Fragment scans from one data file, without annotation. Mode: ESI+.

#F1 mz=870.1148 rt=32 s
{"MZ": [444.1343, 503.3155],
 "i": [917, 999]}

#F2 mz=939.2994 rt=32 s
{"MZ": [403.6788, 540.6926, 634.4029],
 "i": [845, 905, 999]}

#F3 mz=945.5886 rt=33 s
{"MZ": [415.2581, 441.2664, 462.6183, 546.3533, 671.8320],
 "i": [999, 649, 722, 835, 755]}

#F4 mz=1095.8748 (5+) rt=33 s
{"MZ": [516.6973, 604.5148, 690.2213, 853.4457, 891.5806, 1843.0598],
 "i": [658, 789, 803, 897, 820, 999]}

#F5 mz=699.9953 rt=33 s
{"MZ": [876.2822, 1075.1860, 1417.4617, 2334.8467, 3529.5869, 4128.7925],
 "i": [665, 770, 786, 685, 819, 999]}

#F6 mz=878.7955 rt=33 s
{"MZ": [731.4529],
 "i": [999]}

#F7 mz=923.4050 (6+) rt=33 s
{"MZ": [512.7396, 564.7631, 981.1297, 1321.0137, 2391.7231, 3225.1987],
 "i": [787, 638, 733, 933, 811, 999]}

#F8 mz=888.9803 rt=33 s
{"MZ": [1167.2505, 1804.9336, 3670.9443],
 "i": [830, 826, 999]}

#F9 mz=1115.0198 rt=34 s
{"MZ": [431.8314, 432.1029, 456.6453, 546.4871, 551.0397, 657.3802, 732.9070],
 "i": [725, 815, 701, 887, 949, 927, 999]}

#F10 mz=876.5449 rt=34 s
{"MZ": [506.6373, 601.9302],
 "i": [932, 999]}

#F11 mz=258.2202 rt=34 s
{"MZ": [86.0963, 104.1068, 124.9996, 184.0730],
 "i": [26, 999, 37, 38]}

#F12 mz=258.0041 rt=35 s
{"MZ": [86.0963, 104.1068, 124.9996, 184.0730],
 "i": [27, 999, 37, 37]}

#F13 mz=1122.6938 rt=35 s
{"MZ": [1038.4138],
 "i": [999]}

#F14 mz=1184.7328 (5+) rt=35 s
{"MZ": [664.5597, 740.9702, 759.1243, 1080.3945, 1464.6038, 1851.0491, 2316.8120],
 "i": [802, 893, 855, 939, 945, 890, 999]}

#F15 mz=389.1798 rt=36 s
{"MZ": [104.1069, 109.0262, 134.0190, 176.0420, 177.0248, 184.0941, 214.0063, 242.0013, 258.1104, 271.9648, 272.9680, 273.9620, 333.1664],
 "i": [70, 73, 72, 75, 64, 92, 759, 110, 117, 999, 91, 503, 59]}

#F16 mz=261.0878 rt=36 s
{"MZ": [80.9478, 82.9450, 104.1071, 105.1105, 134.0189, 135.0027, 135.0223, 150.0141, 167.9797, 198.9746, 199.9781, 202.8853, 220.0199, 261.0890],
 "i": [23, 82, 71, 50, 23, 149, 19, 50, 25, 53, 60, 13, 52, 999]}

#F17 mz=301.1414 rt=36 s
{"MZ": [96.9218, 106.9507, 134.0179, 164.0299, 164.9310, 165.0331, 165.9886, 176.0293, 176.0427, 176.0660, 186.9120, 198.9749, 204.9240, 211.8169, 254.8995, 260.0275, 261.7868, 301.1407],
 "i": [570, 45, 27, 53, 322, 63, 191, 104, 37, 56, 540, 160, 73, 33, 297, 54, 32, 999]}

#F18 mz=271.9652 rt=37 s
{"MZ": [135.0028, 135.9773, 136.0066, 214.0063, 271.9650],
 "i": [40, 283, 49, 999, 192]}

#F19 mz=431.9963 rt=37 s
{"MZ": [89.0598, 90.9768, 104.1072, 158.9641, 159.9678, 160.0348, 168.9640, 226.9517, 227.9547, 228.0376, 236.9514, 236.9932, 258.1099, 296.0244, 296.0637, 374.0371],
 "i": [20, 180, 51, 248, 129, 73, 60, 230, 236, 260, 23, 22, 28, 221, 65, 999]}

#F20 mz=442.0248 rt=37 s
{"MZ": [374.0370, 396.0191],
 "i": [999, 22]}

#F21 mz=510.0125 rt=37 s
{"MZ": [112.8958, 328.8293, 374.0369, 396.0200],
 "i": [38, 22, 999, 140]}

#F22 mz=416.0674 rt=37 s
{"MZ": [86.0965, 96.9217, 104.1071, 221.0189, 266.9620, 268.1160, 280.0568, 280.0918, 355.9476],
 "i": [23, 30, 181, 300, 23, 23, 125, 999, 26]}

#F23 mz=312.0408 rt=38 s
{"MZ": [86.0965, 164.9302, 168.9640, 176.0087, 176.0293, 176.0411, 176.0657, 180.9049, 184.9377, 186.9124, 214.0066, 228.0368, 244.0113, 244.8712, 252.9256],
 "i": [37, 232, 144, 129, 170, 235, 690, 33, 798, 44, 56, 255, 999, 113, 45]}

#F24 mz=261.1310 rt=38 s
{"MZ": [69.0653, 78.9829, 105.1101, 122.9249, 124.9226, 135.0031, 144.8361, 148.9646, 164.9306, 186.9126, 192.9993, 199.9797, 202.8860, 220.0376, 220.8963, 261.1316],
 "i": [9, 9, 10, 18, 415, 65, 11, 20, 13, 68, 45, 13, 389, 109, 89, 999]}

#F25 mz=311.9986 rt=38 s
{"MZ": [164.9301, 168.9638, 176.0084, 176.0289, 176.0411, 176.0657, 184.9376, 206.9206, 214.0059, 228.0369, 244.0112, 252.9246, 311.9990],
 "i": [167, 156, 88, 117, 195, 512, 792, 33, 40, 265, 999, 42, 39]}

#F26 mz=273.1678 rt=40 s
{"MZ": [273.1671],
 "i": [999]}

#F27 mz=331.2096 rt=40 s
{"MZ": [51.0678, 59.0280, 67.0388, 73.9954, 158.0570, 176.9342, 219.0818, 318.0008, 331.2091],
 "i": [6, 5, 6, 8, 7, 7, 8, 7, 999]}

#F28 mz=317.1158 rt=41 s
{"MZ": [59.0061, 85.0325, 180.9046, 189.1011, 196.8777, 202.8869, 228.0378, 229.9400],
 "i": [69, 87, 676, 89, 999, 95, 210, 93]}

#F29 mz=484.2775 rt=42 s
{"MZ": [84.0808, 351.2400, 479.4067, 484.2768],
 "i": [30, 87, 21, 999]}

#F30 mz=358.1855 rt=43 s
{"MZ": [175.1191, 184.0735],
 "i": [78, 999]}

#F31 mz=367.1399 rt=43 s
{"MZ": [104.1070, 184.0734, 367.1389],
 "i": [577, 999, 125]}

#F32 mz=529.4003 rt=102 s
{"MZ": [184.0734],
 "i": [999]}

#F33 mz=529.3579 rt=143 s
{"MZ": [67.7869, 92.6824, 103.6521, 104.1070, 121.4622, 122.0713, 129.7821, 137.6960, 245.3636, 408.2946],
 "i": [20, 24, 22, 33, 22, 999, 22, 23, 26, 259]}

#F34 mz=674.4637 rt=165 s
{"MZ": [53.0511, 98.0524, 165.9243, 244.9118, 267.1235, 323.1861, 433.1849, 471.2363, 545.3122],
 "i": [387, 491, 398, 431, 816, 999, 533, 721, 759]}

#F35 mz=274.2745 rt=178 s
{"MZ": [75.0174, 91.3742, 274.2738],
 "i": [7, 20, 999]}

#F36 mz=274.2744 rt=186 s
{"MZ": [106.0860, 142.4242, 229.0936, 274.2738],
 "i": [10, 11, 12, 999]}

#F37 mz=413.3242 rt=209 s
{"MZ": [72.9926, 83.0612, 132.1738, 167.0629, 182.8536, 244.1174, 413.3236],
 "i": [17, 17, 19, 19, 18, 23, 999]}

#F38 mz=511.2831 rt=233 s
{"MZ": [83.0449, 142.9387, 370.2859, 434.5324],
 "i": [29, 999, 27, 27]}

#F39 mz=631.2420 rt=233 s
{"MZ": [57.0655, 88.0807, 164.9205, 233.7753, 262.8971, 300.9162, 514.0725, 601.1043],
 "i": [28, 33, 999, 37, 384, 41, 39, 41]}

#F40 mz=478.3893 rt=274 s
{"MZ": [50.1962, 51.8693, 51.9711, 53.6035, 56.8540, 65.4075, 88.1121, 88.8221, 91.3676, 137.3224, 176.4450],
 "i": [35, 31, 29, 36, 37, 40, 999, 39, 168, 52, 41]}

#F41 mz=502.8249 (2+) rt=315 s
{"MZ": [76.7944, 88.1121, 104.1493, 106.3097, 119.8038, 149.8700, 164.9302, 172.2688, 179.1903, 197.8259, 266.8776, 284.8889, 306.8699, 321.7808, 368.8271, 386.8372, 404.8477, 693.9521],
 "i": [42, 85, 39, 46, 42, 43, 295, 40, 44, 44, 172, 713, 96, 41, 269, 999, 855, 43]}

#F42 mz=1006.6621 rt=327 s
{"MZ": [208.9673, 284.0400, 302.2293, 321.1324, 329.3186, 377.1968, 399.0726, 415.1758, 471.2422, 487.1970, 541.7755, 599.3194, 635.2462, 653.2601, 691.3099, 709.3135, 745.9327],
 "i": [146, 154, 150, 152, 161, 247, 155, 608, 196, 305, 158, 271, 804, 999, 324, 170, 183]}

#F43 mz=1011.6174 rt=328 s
{"MZ": [87.9217, 102.0497, 103.9197, 131.8929, 141.9504, 238.9790, 259.1190, 266.7382, 275.2298, 280.3488, 374.2486, 404.4255, 429.4227, 458.9110, 504.0032, 775.6167, 1011.6143],
 "i": [25, 26, 30, 29, 27, 30, 32, 30, 35, 39, 33, 30, 29, 33, 33, 32, 999]}

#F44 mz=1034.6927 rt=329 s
{"MZ": [88.9047, 89.0872, 111.8579, 161.1259, 239.2587, 343.7028, 391.1918, 531.4080, 534.5256, 567.2673, 833.3025],
 "i": [634, 706, 770, 784, 866, 999, 814, 907, 929, 950, 988]}

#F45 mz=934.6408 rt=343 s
{"MZ": [177.8534, 179.2317, 298.6999, 415.1751, 471.2376, 485.9814, 527.3006, 545.3508, 563.2249, 581.2352, 583.3616, 619.2849, 628.9817, 637.2903, 675.3508, 731.4080, 824.7913, 901.1263],
 "i": [87, 102, 86, 986, 780, 93, 999, 96, 394, 496, 116, 205, 109, 112, 478, 386, 108, 104]}

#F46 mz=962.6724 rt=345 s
{"MZ": [98.8793, 901.8697, 906.2303, 931.0767],
 "i": [622, 683, 999, 758]}

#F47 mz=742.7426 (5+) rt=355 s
{"MZ": [382.7824, 473.4778, 528.7781, 546.7883, 593.7240, 644.7654, 817.7402, 1211.9971, 1753.7139, 1997.5977, 2181.4824, 2965.4199, 3573.9106],
 "i": [78, 74, 523, 999, 90, 282, 100, 90, 94, 106, 108, 113, 121]}

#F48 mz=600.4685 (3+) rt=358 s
{"MZ": [129.3867, 133.0855, 148.9225, 156.7706, 177.1122, 226.1037, 232.3436, 309.1903, 386.8378, 404.8483, 415.2539, 549.6141, 600.4736, 1358.0002],
 "i": [34, 272, 43, 49, 225, 48, 58, 61, 352, 999, 461, 68, 101, 89]}

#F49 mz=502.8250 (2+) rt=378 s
{"MZ": [76.5964, 88.1121, 148.1108, 162.1517, 164.9298, 165.6329, 216.5638, 266.8791, 284.8599, 284.8887, 306.8699, 368.8281, 386.8370, 404.8476, 410.0718, 444.5168, 723.2817],
 "i": [28, 173, 28, 29, 251, 27, 33, 159, 51, 624, 157, 221, 999, 799, 40, 31, 32]}

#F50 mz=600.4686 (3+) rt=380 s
{"MZ": [133.0855, 173.6629, 177.1119, 192.5852, 262.9091, 270.5718, 284.8893, 327.0019, 358.0990, 386.8373, 404.8474, 415.2544, 570.5024, 600.4732, 656.1801],
 "i": [245, 47, 222, 49, 52, 49, 62, 55, 64, 245, 999, 575, 81, 72, 62]}

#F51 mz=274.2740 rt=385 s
{"MZ": [91.3748, 274.2742],
 "i": [18, 999]}

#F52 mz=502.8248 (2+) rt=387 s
{"MZ": [88.1121, 98.6746, 105.7970, 114.9671, 134.5123, 164.9300, 226.9760, 235.3397, 266.8784, 284.8888, 306.8705, 368.8260, 386.8371, 400.3557, 404.8472, 444.3421, 567.9727, 751.2197],
 "i": [317, 32, 31, 35, 32, 205, 32, 36, 215, 469, 144, 157, 999, 36, 602, 38, 33, 43]}

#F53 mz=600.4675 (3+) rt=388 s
{"MZ": [133.0854, 164.9304, 165.6700, 177.1125, 231.4047, 243.2372, 245.9849, 284.8884, 386.8377, 404.8472, 415.2560, 450.2194],
 "i": [285, 58, 49, 112, 50, 49, 56, 89, 350, 999, 526, 73]}

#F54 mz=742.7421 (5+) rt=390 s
{"MZ": [286.8387, 300.2004, 510.7696, 528.7759, 546.7891, 644.7697, 850.9460, 2660.3757],
 "i": [62, 62, 94, 466, 999, 218, 82, 98]}

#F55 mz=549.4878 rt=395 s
{"MZ": [57.0703, 81.0699, 85.1008, 93.8868, 95.0854, 109.1017, 123.1169, 211.2063, 226.8768, 287.6990, 429.2380, 549.4872],
 "i": [138, 159, 93, 76, 173, 98, 80, 88, 79, 77, 80, 999]}

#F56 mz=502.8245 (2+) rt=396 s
{"MZ": [75.9711, 88.1121, 105.7139, 120.9537, 145.4195, 164.9295, 266.8778, 284.8887, 368.8251, 386.8375, 404.8474],
 "i": [32, 316, 34, 39, 36, 309, 265, 501, 208, 999, 816]}

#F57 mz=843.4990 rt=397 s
{"MZ": [74.8765, 77.0833, 140.1381, 172.8775, 525.7463, 540.4727, 664.4724, 723.5440, 782.3210],
 "i": [107, 107, 117, 119, 148, 494, 999, 899, 129]}

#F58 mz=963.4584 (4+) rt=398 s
{"MZ": [307.6082, 664.4638, 723.5394, 799.8381, 843.5164, 1161.2482, 1725.3569, 2293.2627, 3607.6467],
 "i": [92, 231, 999, 131, 145, 165, 136, 150, 171]}

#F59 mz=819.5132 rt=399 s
{"MZ": [73.9958, 77.8871, 88.0280, 120.9666, 137.8215, 141.8478, 337.2737, 338.2710, 339.2896, 383.2556, 459.2473, 481.2293, 723.2054],
 "i": [132, 122, 123, 190, 116, 127, 194, 144, 532, 217, 220, 999, 170]}

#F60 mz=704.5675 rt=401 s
{"MZ": [184.0735, 185.0771, 186.0781],
 "i": [999, 38, 26]}

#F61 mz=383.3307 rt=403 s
{"MZ": [142.9484, 164.9301, 244.8968, 262.9069, 266.8784, 284.8891, 365.3179, 383.3310],
 "i": [102, 999, 24, 124, 481, 568, 27, 569]}

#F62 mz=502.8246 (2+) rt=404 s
{"MZ": [76.8911, 77.9230, 88.1121, 89.5344, 91.3747, 117.8532, 164.9303, 266.8779, 284.8887, 306.8711, 368.8281, 386.8372, 404.8484, 422.6294, 430.6505, 483.1217, 504.9933, 696.3959],
 "i": [30, 33, 301, 32, 85, 41, 242, 261, 760, 86, 252, 999, 856, 41, 45, 44, 36, 42]}

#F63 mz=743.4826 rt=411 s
{"MZ": [184.0736, 195.0032, 250.8991, 340.1909, 515.2751, 540.9681, 549.4861, 743.4734],
 "i": [301, 999, 44, 47, 60, 51, 177, 68]}

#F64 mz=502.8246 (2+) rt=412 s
{"MZ": [76.1150, 88.1121, 102.4404, 164.9308, 262.9064, 266.8777, 284.8889, 306.8726, 368.8257, 386.8371, 404.8474, 449.7869, 505.7270, 538.9636, 605.8366, 845.1046],
 "i": [29, 408, 35, 234, 46, 179, 564, 127, 273, 999, 780, 43, 38, 42, 39, 49]}

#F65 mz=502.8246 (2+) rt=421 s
{"MZ": [87.9236, 88.1123, 89.6639, 122.7924, 146.0239, 147.8170, 164.9303, 184.2147, 209.3417, 266.8792, 284.8899, 306.8686, 368.8256, 386.7919, 386.8373, 404.8476, 550.4009, 642.2843],
 "i": [44, 427, 36, 36, 41, 37, 197, 39, 38, 142, 456, 57, 190, 67, 999, 661, 47, 47]}

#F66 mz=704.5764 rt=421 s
{"MZ": [184.0734, 185.0773],
 "i": [999, 23]}

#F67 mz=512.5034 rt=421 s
{"MZ": [52.9263, 54.9629, 89.0597, 105.9159, 131.8380, 133.0859, 172.1394, 177.1120, 256.2639, 283.2633, 304.7587, 327.2023, 396.7927, 512.5040],
 "i": [21, 27, 176, 23, 29, 315, 30, 58, 270, 193, 29, 320, 30, 999]}

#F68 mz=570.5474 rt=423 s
{"MZ": [56.9659, 69.0702, 71.0858, 81.0699, 83.0859, 85.1021, 95.0857, 97.9545, 213.9068, 249.2547, 570.5438],
 "i": [85, 94, 181, 133, 93, 94, 138, 76, 80, 96, 999]}

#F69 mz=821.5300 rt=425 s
{"MZ": [65.0077, 120.9663, 121.0800, 339.2896, 363.2887, 439.8203, 457.1788, 457.2378, 459.2468, 483.2492, 583.3752, 605.4664],
 "i": [105, 238, 127, 223, 222, 127, 182, 154, 845, 999, 133, 150]}

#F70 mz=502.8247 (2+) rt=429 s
{"MZ": [88.1123, 91.3749, 135.9657, 138.3778, 164.9299, 216.8289, 228.0176, 262.9061, 266.8784, 284.8891, 306.8726, 341.8333, 368.8255, 382.8651, 386.8373, 404.8481, 468.8435, 924.1133],
 "i": [259, 99, 30, 35, 241, 34, 30, 37, 206, 445, 38, 33, 255, 38, 999, 690, 36, 39]}

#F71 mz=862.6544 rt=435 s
{"MZ": [78.9739, 88.1122, 89.0147, 177.9532, 317.1901, 613.7634, 806.3518, 813.2961],
 "i": [33, 999, 30, 33, 34, 40, 45, 37]}

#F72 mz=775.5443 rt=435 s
{"MZ": [139.1120, 184.0736, 245.9406, 316.8789, 339.2893, 731.6760],
 "i": [21, 257, 28, 22, 999, 32]}

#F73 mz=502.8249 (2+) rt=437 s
{"MZ": [88.1121, 130.1383, 147.6350, 164.9302, 180.0836, 199.0191, 266.8768, 284.8888, 286.0229, 294.3821, 306.8708, 324.9864, 352.9760, 368.8262, 386.8370, 404.8474, 462.5799, 840.9854],
 "i": [377, 40, 41, 267, 39, 39, 298, 664, 47, 45, 92, 45, 39, 255, 999, 765, 39, 47]}

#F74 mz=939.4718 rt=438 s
{"MZ": [181.0539, 787.9472, 809.2626, 819.5106],
 "i": [44, 51, 63, 999]}

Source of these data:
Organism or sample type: Homo sapiens
Mass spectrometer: Thermo Q Exactive Orbitrap
Preparation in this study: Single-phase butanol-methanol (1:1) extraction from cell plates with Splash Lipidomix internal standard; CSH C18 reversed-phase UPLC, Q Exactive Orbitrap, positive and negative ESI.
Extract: butanol-methanol (1:1)
Strain: LNCaP AI
Material: LNCaP AI cells
Method: positive polarity, reversed-phase C18
Sample: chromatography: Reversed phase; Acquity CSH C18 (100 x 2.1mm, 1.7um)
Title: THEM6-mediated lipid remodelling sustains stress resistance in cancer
